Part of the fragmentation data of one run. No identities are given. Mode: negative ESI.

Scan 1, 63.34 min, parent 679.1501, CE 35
329.2193 ... 3.2; 465.6524 ... 1.5; 572.9905 ... 1.0; 591.3521 ... 1.5; 592.7196 ... 1.1; 619.2035 ... 2.0; 628.5739 ... 1.1; 631.4129 ... 1.3; 633.3309 ... 1.4; 635.2056 ... 100.0; 635.8132 ... 1.2; 643.2321 ... 1.8; 657.5427 ... 1.8; 659.7637 ... 2.0; 661.3513 ... 2.4

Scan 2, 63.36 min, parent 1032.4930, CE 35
306.2021 ... 100.0; 307.0208 ... 15.1; 374.2617 ... 8.3; 675.7886 ... 8.0; 698.4831 ... 10.4; 724.3810 ... 24.1; 742.5651 ... 7.7; 755.3722 ... 12.2; 831.4556 ... 14.4; 841.3381 ... 16.8; 856.2971 ... 15.7; 904.1726 ... 9.5; 952.9313 ... 25.7; 953.6204 ... 50.5; 970.6636 ... 29.4; 971.6047 ... 57.0; 978.2572 ... 10.4; 989.1268 ... 10.4; 997.4244 ... 39.4; 1011.3477 ... 9.0; 1014.4290 ... 41.3; 1015.4906 ... 86.1

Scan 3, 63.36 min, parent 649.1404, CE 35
325.2032 ... 5.6; 331.9581 ... 5.8; 396.2093 ... 4.3; 419.4932 ... 4.7; 420.2356 ... 8.1; 434.1003 ... 5.4; 463.6724 ... 10.4; 472.1008 ... 5.8; 473.7648 ... 7.9; 535.0651 ... 4.4; 536.3085 ... 5.1; 562.2670 ... 10.6; 565.5990 ... 5.3; 582.3799 ... 9.2; 604.5966 ... 5.7; 605.5477 ... 25.1; 606.3026 ... 100.0; 608.2004 ... 6.0; 613.7304 ... 7.4; 625.3294 ... 8.2; 631.2805 ... 11.3; 632.4360 ... 7.4

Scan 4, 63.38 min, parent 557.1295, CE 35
346.0717 ... 1.4; 349.2860 ... 1.1; 350.2142 ... 4.5; 395.1413 ... 1.5; 399.2641 ... 2.5; 425.1027 ... 2.1; 471.3130 ... 1.5; 496.0464 ... 1.0; 511.0399 ... 3.4; 513.7618 ... 66.0; 514.3823 ... 100.0; 519.5312 ... 2.1; 539.2686 ... 4.2; 540.5587 ... 3.1; 555.4915 ... 1.0

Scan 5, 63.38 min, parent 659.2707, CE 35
244.1211 ... 5.1; 259.0669 ... 6.5; 261.1650 ... 9.5; 301.2883 ... 1.4; 304.9543 ... 2.3; 315.2025 ... 4.0; 323.3566 ... 1.1; 337.2172 ... 1.8; 373.3802 ... 1.2; 430.4185 ... 1.0; 524.5161 ... 1.3; 536.4390 ... 1.3; 555.3444 ... 3.1; 560.9144 ... 1.3; 565.5544 ... 4.3; 583.2797 ... 100.0; 595.8132 ... 1.4; 609.5580 ... 3.8; 613.2203 ... 4.7; 615.1998 ... 8.4; 627.2213 ... 83.4; 641.4089 ... 9.5

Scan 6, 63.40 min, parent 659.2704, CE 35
244.2076 ... 4.9; 246.0175 ... 1.9; 256.9407 ... 1.2; 257.9435 ... 1.6; 259.1250 ... 2.6; 261.2101 ... 6.7; 289.1175 ... 2.1; 297.2831 ... 1.3; 315.2839 ... 5.3; 337.2325 ... 2.7; 359.1257 ... 1.6; 375.1807 ... 1.1; 565.3350 ... 9.9; 583.3943 ... 100.0; 587.4153 ... 4.0; 597.4926 ... 2.8; 609.3770 ... 2.6; 612.8477 ... 1.5; 615.3813 ... 5.2; 623.5336 ... 1.1; 627.2829 ... 65.8; 641.2427 ... 3.9

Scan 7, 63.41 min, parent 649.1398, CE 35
312.9547 ... 4.4; 321.2517 ... 2.1; 383.2175 ... 3.1; 394.3569 ... 1.8; 459.4809 ... 1.9; 462.3090 ... 1.5; 473.0992 ... 2.8; 478.1772 ... 2.3; 492.4127 ... 2.3; 503.5240 ... 3.2; 544.7102 ... 5.6; 570.1077 ... 4.6; 587.3317 ... 12.2; 596.5414 ... 2.5; 604.4454 ... 11.2; 606.3047 ... 100.0; 617.7358 ... 2.7; 621.4807 ... 4.6; 627.9064 ... 2.0; 631.0411 ... 1.7; 631.6596 ... 11.4; 640.9310 ... 4.6

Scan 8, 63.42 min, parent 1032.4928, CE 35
289.2443 ... 2.9; 306.1494 ... 100.0; 374.2169 ... 14.6; 600.0006 ... 4.2; 817.6014 ... 2.4; 844.8320 ... 8.0; 868.7019 ... 4.3; 903.5446 ... 2.2; 918.5530 ... 5.1; 949.2303 ... 4.4; 953.5867 ... 17.5; 957.3308 ... 4.1; 971.2373 ... 31.8; 974.6731 ... 3.4; 989.4150 ... 14.5; 996.8713 ... 10.7; 997.7124 ... 7.8; 1014.7087 ... 25.2; 1015.6608 ... 30.7

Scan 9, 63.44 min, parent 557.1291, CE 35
349.2057 ... 5.9; 469.5659 ... 1.9; 471.1981 ... 2.3; 513.2842 ... 100.0; 520.9239 ... 1.5; 523.3926 ... 1.2; 539.2180 ... 2.4

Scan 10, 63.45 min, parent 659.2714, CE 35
244.1874 ... 4.0; 246.1754 ... 1.7; 257.1141 ... 1.7; 259.1078 ... 3.4; 261.1185 ... 5.5; 288.1509 ... 2.5; 315.2414 ... 3.4; 337.2063 ... 1.9; 354.8969 ... 1.6; 391.2047 ... 1.3; 451.1262 ... 3.1; 536.1891 ... 3.4; 539.3560 ... 2.2; 555.6760 ... 1.5; 565.3087 ... 3.8; 582.1849 ... 1.3; 583.3734 ... 100.0; 609.3503 ... 2.1; 615.3152 ... 4.8; 627.3288 ... 86.0; 637.0889 ... 3.2; 641.4548 ... 7.4

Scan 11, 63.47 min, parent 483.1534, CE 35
397.2229 ... 4.5; 437.1223 ... 2.0; 439.2459 ... 100.0

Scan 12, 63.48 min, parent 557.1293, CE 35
349.2711 ... 2.2; 443.0564 ... 1.5; 471.1613 ... 1.4; 511.2328 ... 1.7; 513.2233 ... 100.0; 539.2944 ... 2.2

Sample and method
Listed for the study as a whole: Petroselinum crispum, blank sample
Instrument: LTQ-FT (Thermo Fisher Scientific)
Sample: cultivar: Paramount; treatment: cultivation shelf grown; tissue: shoot; organism: Petroselinum crispum
Title: LC-MS analysis of parsley
Accession: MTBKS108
